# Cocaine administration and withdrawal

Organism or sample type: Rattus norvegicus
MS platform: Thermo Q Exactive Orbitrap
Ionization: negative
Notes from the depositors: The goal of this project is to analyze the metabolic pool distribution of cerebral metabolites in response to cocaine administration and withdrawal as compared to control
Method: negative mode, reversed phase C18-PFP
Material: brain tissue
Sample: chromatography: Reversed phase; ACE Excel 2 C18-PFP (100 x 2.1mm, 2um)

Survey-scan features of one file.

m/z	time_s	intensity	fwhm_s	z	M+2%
980.8	37	2.6e4	3	1	-
618.8	37	2.6e4	2	1	-
703.0	37	2.2e4	3	-	-
544.2	37	2.0e4	3	-	-
947.8	37	1.9e4	3	-	-
808.0	37	1.8e4	3	-	-
888.8	37	1.7e4	7	-	-
793.1	37	1.7e4	2	-	-
907.9	37	1.6e4	2	-	-
912.9	37	1.5e4	2	1	-
228.1	37	1.4e4	3	-	-
841.0	37	1.4e4	2	-	-
994.9	37	1.4e4	2	-	-
176.0	37	1.1e4	3	-	-
824.1	37	9.7e3	2	-	-
744.2	37	9.6e3	2	-	-
919.8	37	8.9e3	2	-	-
178.0	37	7.5e3	2	-	-
583.0	37	6.4e3	2	-	-
804.8	37	6.4e3	2	-	-
542.0	38	4.0e4	2	-	-
688.9	38	3.4e4	2	-	-
477.9	38	2.8e4	2	-	-
483.9	38	2.7e4	3	-	-
850.0	38	2.6e4	2	-	-
982.8	38	2.5e4	3	-	-
369.2	38	1.8e4	2	-	-
453.9	38	1.7e4	2	-	-
339.1	38	1.6e4	2	-	-
794.9	38	1.6e4	2	-	-
991.0	38	1.4e4	2	-	-
930.9	38	1.2e4	2	1	-
541.2	38	1.2e4	2	-	-
338.1	38	9.0e3	1	-	-
190.0	38	8.4e3	3	-	-
518.0	38	7.2e3	3	-	-
191.0	38	6.2e3	3	-	-
302.1	38	3.7e4	2	-	-
527.9	38	2.3e4	6	-	-
636.8	38	1.8e4	7	-	-
403.1	38	1.6e4	2	-	-
771.4	38	1.2e4	3	-	-
149.1	38	5.7e3	4	-	-
309.1	38	2.5e4	1	-	-
448.9	38	2.2e4	2	-	-
613.2	38	1.2e4	3	-	-
708.9	38	1.1e4	2	-	-
271.1	39	3.7e4	2	-	-
208.1	39	3.0e4	4	-	-
383.2	39	2.7e4	3	-	-
413.0	39	2.2e4	4	-	-
413.9	39	2.1e4	2	-	-
651.7	39	2.1e4	2	-	-
303.2	39	1.9e4	3	-	-
182.1	39	1.9e4	3	-	-
497.9	39	1.8e4	4	-	-
646.2	39	1.8e4	2	-	-
428.8	39	1.7e4	4	-	-
709.9	39	1.7e4	6	-	-
455.8	39	1.7e4	6	-	-
485.9	39	1.4e4	3	-	-
782.8	39	3.9e4	2	-	-
352.0	39	3.7e4	3	-	-
345.8	39	3.6e4	3	-	-
329.9	39	3.4e4	3	-	-
722.9	39	3.3e4	4	1	-
523.9	39	3.3e4	3	1	-
797.7	39	3.2e4	4	1	-
754.6	39	3.1e4	2	-	-
223.9	39	3.1e4	4	-	-
761.0	39	3.0e4	3	-	-
557.9	39	3.0e4	3	-	-
735.7	39	2.9e4	3	-	-
451.8	39	2.9e4	3	-	-
941.4	39	2.8e4	2	-	-
467.0	39	2.7e4	3	-	-
551.9	39	2.7e4	3	-	-
820.1	39	2.7e4	2	-	-
860.1	39	2.7e4	3	1	-
272.1	39	2.7e4	3	-	-
955.6	39	2.6e4	2	-	-
863.5	39	2.6e4	4	-	-
680.8	39	2.5e4	2	-	-
814.9	39	2.5e4	3	-	-
770.0	39	2.5e4	2	1	-
949.0	39	2.5e4	3	-	-
936.9	39	2.4e4	2	-	-
628.1	39	2.4e4	3	1	-
535.8	39	2.3e4	2	-	-
919.3	39	2.2e4	4	-	-
795.5	39	2.2e4	2	-	-
816.6	39	2.2e4	2	-	-
763.8	39	2.1e4	2	1	-
738.8	39	2.1e4	2	-	-
747.1	39	2.1e4	3	-	-
786.0	39	2.1e4	3	-	-
865.8	39	2.0e4	5	-	-
153.0	39	2.0e4	3	-	-
288.0	39	2.0e4	5	-	-
762.9	39	2.0e4	3	-	-
595.9	39	2.0e4	4	-	-
788.8	39	2.0e4	3	-	-
634.7	39	2.0e4	3	-	-
491.9	39	1.9e4	3	-	-
273.0	39	1.9e4	4	-	-
507.9	39	1.9e4	4	-	-
602.9	39	1.9e4	3	-	-
597.0	39	1.8e4	4	-	-
221.1	39	1.8e4	3	-	-
831.7	39	1.8e4	4	-	-
466.0	39	1.7e4	4	-	-
230.0	39	1.7e4	4	-	-
748.0	39	1.7e4	4	-	-
638.9	39	1.7e4	3	-	-
207.1	39	1.6e4	5	-	-
998.8	39	1.6e4	2	-	-
567.8	39	1.5e4	2	-	-
731.9	39	1.4e4	5	-	-
226.1	39	1.1e4	6	-	-
673.2	40	4.0e4	3	-	-
320.0	40	3.9e4	2	-	-
289.0	40	3.9e4	2	-	-
398.1	40	3.9e4	4	-	-
725.9	40	3.8e4	3	-	-
201.0	40	3.8e4	5	-	-
845.0	40	3.4e4	3	1	-
472.8	40	3.3e4	2	-	-
311.1	40	3.3e4	3	-	-
828.5	40	3.3e4	3	-	-
504.9	40	3.2e4	3	-	-
871.7	40	3.2e4	4	-	-
420.0	40	3.1e4	2	-	-
978.7	40	3.0e4	3	1	-
291.2	40	3.0e4	2	-	-
857.7	40	3.0e4	3	-	-
641.0	40	2.8e4	3	-	-
801.0	40	2.8e4	3	-	-
987.5	40	2.7e4	2	-	-
802.8	40	2.7e4	3	1	-
458.0	40	2.7e4	3	-	-
887.7	40	2.7e4	3	-	-
713.1	40	2.7e4	4	-	-
390.9	40	2.7e4	5	-	-
314.1	40	2.6e4	4	-	-
811.7	40	2.6e4	3	-	-
584.8	40	2.6e4	2	-	-
476.1	40	2.5e4	4	-	-
127.1	40	2.5e4	3	-	-
472.0	40	2.5e4	3	-	-
736.9	40	2.5e4	3	-	-
532.9	40	2.5e4	3	1	-
534.9	40	2.5e4	3	-	-
995.8	40	2.5e4	3	1	-
778.9	40	2.4e4	2	-	-
465.0	40	2.4e4	4	-	-
789.7	40	2.4e4	3	-	-
495.0	40	2.4e4	3	-	-
765.8	40	2.4e4	4	1	-
126.1	40	2.4e4	3	-	-
696.8	40	2.3e4	3	-	-
890.9	40	2.3e4	3	-	-
679.8	40	2.3e4	2	-	-
743.9	40	2.3e4	3	-	-
407.8	40	2.2e4	3	-	-
837.7	40	2.2e4	5	-	-
198.1	40	2.2e4	2	-	-
310.1	40	2.2e4	3	-	-
619.6	40	2.1e4	3	-	-
636.0	40	2.1e4	3	-	-
474.9	40	2.1e4	4	-	-
907.4	40	2.1e4	2	-	-
684.9	40	2.1e4	2	-	-
975.7	40	2.1e4	3	-	-
664.7	40	2.1e4	2	-	-
370.0	40	2.1e4	4	-	-
433.8	40	2.1e4	3	-	-
773.1	40	2.1e4	3	-	-
710.9	40	2.0e4	4	-	-
699.0	40	2.0e4	3	-	-
719.1	40	2.0e4	3	-	-
753.7	40	2.0e4	2	-	-
198.9	40	2.0e4	3	-	-
589.9	40	2.0e4	4	-	-
734.8	40	2.0e4	4	-	-
672.1	40	2.0e4	3	-	-
866.9	40	2.0e4	6	-	-
889.9	40	1.9e4	2	-	-
462.0	40	1.9e4	3	-	-
668.9	40	1.9e4	2	-	-
728.7	40	1.9e4	3	-	-
686.0	40	1.9e4	2	-	-
960.9	40	1.8e4	4	-	-
935.8	40	1.8e4	3	-	-
752.8	40	1.7e4	5	-	-
977.7	40	1.7e4	3	-	-
860.7	40	1.7e4	6	-	-
699.9	40	1.7e4	5	-	-
589.0	40	1.7e4	4	-	-
418.9	40	1.7e4	4	-	-
456.5	40	1.7e4	3	-	-
594.9	40	1.7e4	4	-	-
823.2	40	1.6e4	3	-	-
720.1	40	1.6e4	2	-	-
682.8	40	1.6e4	3	-	-
886.3	40	1.6e4	4	-	-
498.9	40	1.5e4	2	-	-
654.9	40	1.5e4	4	-	-
988.1	40	1.5e4	3	-	-
705.9	40	1.5e4	3	-	-
459.0	40	1.5e4	3	-	-
594.0	40	1.4e4	2	-	-
730.1	40	1.3e4	5	-	-
433.0	40	1.3e4	2	-	-
442.0	40	3.8e4	4	-	-
284.1	40	3.4e4	3	-	-
269.0	40	3.3e4	3	-	-
393.2	40	3.2e4	3	-	-
422.9	40	3.2e4	3	-	-
775.9	40	3.2e4	2	-	-
883.8	40	3.1e4	3	1	-
938.1	40	3.0e4	3	1	-
604.1	40	3.0e4	2	-	-
756.9	40	2.9e4	2	-	-
807.0	40	2.8e4	5	-	-
362.9	40	2.7e4	4	-	-
839.5	40	2.7e4	5	-	-
901.1	40	2.6e4	2	-	-
406.9	40	2.6e4	3	-	-
598.8	40	2.6e4	3	-	-
928.4	40	2.6e4	5	1	-
761.7	40	2.5e4	3	-	-
477.0	40	2.5e4	3	-	-
508.9	40	2.5e4	2	-	-
847.9	40	2.5e4	2	-	-
759.9	40	2.4e4	4	-	-
846.8	40	2.4e4	3	-	-
892.5	40	2.4e4	4	1	-
894.3	40	2.3e4	3	1	-
778.0	40	2.3e4	3	-	-
572.0	40	2.3e4	4	-	-
549.0	40	2.3e4	4	-	-
439.0	40	2.2e4	3	-	-
579.9	40	2.2e4	3	-	-
834.5	40	2.2e4	3	-	-
796.5	40	2.2e4	3	-	-
657.7	40	2.2e4	5	-	-
687.2	40	2.2e4	4	-	-
899.7	40	2.1e4	2	-	-
415.9	40	2.1e4	3	-	-
870.3	40	2.1e4	3	-	-
450.1	40	2.0e4	4	-	-
525.9	40	2.0e4	4	-	-
558.9	40	2.0e4	3	-	-
700.7	40	2.0e4	2	-	-
933.8	40	2.0e4	5	-	-
853.0	40	2.0e4	4	1	-
483.0	40	2.0e4	3	-	-
581.0	40	2.0e4	7	-	-
484.9	40	2.0e4	5	-	-
751.8	40	2.0e4	3	-	-
460.9	40	2.0e4	3	-	-
878.0	40	2.0e4	2	-	-
439.9	40	1.9e4	4	-	-
592.9	40	1.9e4	2	-	-
954.9	40	1.9e4	4	-	-
746.5	40	1.9e4	3	-	-
479.0	40	1.8e4	5	-	-
516.9	40	1.8e4	3	-	-
441.3	40	1.8e4	3	-	-
511.7	40	1.7e4	5	-	-
621.9	40	1.7e4	5	-	-
592.0	40	1.7e4	3	-	-
255.2	40	1.7e4	5	-	-
774.9	40	1.6e4	4	-	-
460.0	40	1.6e4	3	-	-
991.3	40	1.6e4	3	-	-
691.7	40	1.6e4	5	-	-
553.9	40	1.6e4	2	-	-
532.1	40	1.6e4	4	-	-
577.9	40	1.5e4	4	-	-
556.8	40	1.5e4	3	-	-
417.1	40	1.5e4	4	-	-
556.1	40	1.4e4	5	-	-
609.3	40	1.4e4	3	-	-
597.9	40	1.4e4	4	-	-
539.9	40	1.3e4	6	-	-
904.2	41	3.4e4	3	1	-
442.9	41	3.3e4	3	-	-
387.0	41	3.3e4	4	-	-
125.0	41	3.1e4	4	-	-
833.0	41	3.0e4	3	-	-
116.1	41	2.9e4	2	-	-
270.0	41	2.8e4	3	-	-
912.1	41	2.8e4	4	-	-
649.8	41	2.7e4	3	1	-
569.0	41	2.7e4	3	-	-
808.7	41	2.7e4	3	1	-
948.2	41	2.6e4	3	-	-
716.8	41	2.5e4	2	1	-
906.1	41	2.5e4	4	-	-
878.7	41	2.4e4	3	-	-
405.9	41	2.3e4	3	-	-
804.4	41	2.3e4	2	-	-
792.6	41	2.2e4	5	-	-
275.1	41	2.2e4	3	-	-
837.0	41	2.2e4	4	-	-
369.0	41	2.1e4	3	-	-
758.9	41	2.1e4	4	-	-
550.1	41	2.1e4	4	-	-
203.0	41	2.0e4	4	-	-
576.8	41	2.0e4	2	-	-
536.7	41	2.0e4	2	-	-
223.1	41	1.9e4	4	-	-
694.9	41	1.9e4	5	-	-
639.9	41	1.9e4	4	-	-
383.9	41	1.9e4	3	-	-
926.6	41	1.9e4	5	-	-
445.8	41	1.8e4	3	-	-
986.1	41	1.8e4	3	-	-
547.0	41	1.8e4	2	-	-
159.1	41	1.8e4	5	-	-
434.8	41	1.8e4	3	-	-
560.0	41	1.7e4	4	-	-
512.7	41	1.7e4	3	-	-
957.2	41	1.7e4	3	-	-
103.1	41	1.5e4	3	-	-
573.8	41	1.5e4	4	-	-
545.0	41	1.5e4	6	-	-
830.8	41	1.5e4	2	-	-
265.9	41	1.5e4	3	-	-
895.9	41	1.4e4	6	-	-
371.0	41	1.4e4	5	-	-
456.9	41	1.4e4	3	-	-
106.1	41	1.3e4	2	-	-
123.0	41	3.8e4	3	-	-
130.1	41	3.3e4	3	-	-
225.0	41	3.2e4	2	-	-
921.0	41	3.0e4	3	-	-
817.7	41	3.0e4	4	-	-
772.3	41	2.7e4	4	-	-
409.9	41	2.7e4	1	-	-
285.2	41	2.5e4	2	-	-
584.0	41	2.2e4	4	-	-
681.7	41	2.1e4	3	-	-
614.5	41	2.0e4	4	-	-
250.3	41	1.9e4	5	-	-
320.9	41	1.9e4	3	-	-
692.4	41	1.8e4	3	-	-
774.0	41	1.8e4	3	-	-
148.2	41	1.7e4	2	-	-
870.8	41	1.7e4	6	-	-
362.0	41	1.7e4	4	-	-
963.4	41	1.6e4	1	-	-
591.0	41	1.5e4	4	-	-
621.0	41	1.4e4	1	-	-
430.9	41	1.3e4	2	-	-
582.9	41	1.2e4	1	-	-
408.9	41	1.1e4	4	-	-
350.1	41	3.9e4	5	-	-
355.0	41	3.3e4	2	-	-
144.1	41	3.2e4	2	-	-
380.3	41	2.8e4	2	-	-
218.9	41	2.7e4	2	-	-
232.0	41	2.5e4	2	-	-
277.0	41	2.0e4	3	-	-
217.1	41	1.9e4	4	-	-
278.2	41	1.5e4	2	-	-
274.1	41	1.2e4	5	-	-
340.2	42	2.4e4	2	-	-
151.1	42	1.5e4	2	-	-
264.1	42	1.4e4	1	-	-
867.4	42	8.1e3	3	-	-
211.1	42	7.3e3	2	-	-
379.1	42	2.6e4	2	-	-
349.1	42	2.6e4	2	-	-
205.0	42	2.5e4	2	1	-
195.1	42	2.2e4	2	-	-
578.9	42	1.6e4	2	-	-
328.0	42	1.2e4	4	-	-
121.1	42	1.2e4	3	-	-
97.0	42	8.7e3	8	-	-
425.0	42	7.2e3	1	-	-
755.8	42	6.5e3	3	-	-
543.9	43	3.9e4	2	-	-
189.1	43	2.9e4	1	-	-
882.7	43	2.4e4	2	-	-
715.9	43	1.1e4	2	-	-
933.7	43	6.2e3	1	-	-
721.9	43	6.0e3	1	-	-
524.7	43	2.7e4	3	-	-
698.2	43	1.4e4	2	1	-
542.5	43	7.8e3	3	-	-
192.0	43	6.4e3	2	-	-
183.0	44	3.8e4	2	-	-
539.0	44	8.8e3	3	-	-
96.1	44	8.7e3	2	-	-
565.0	44	8.6e3	2	-	-
858.2	44	7.1e3	3	-	-
432.6	44	5.9e3	3	-	-
122.1	44	5.5e3	2	-	-
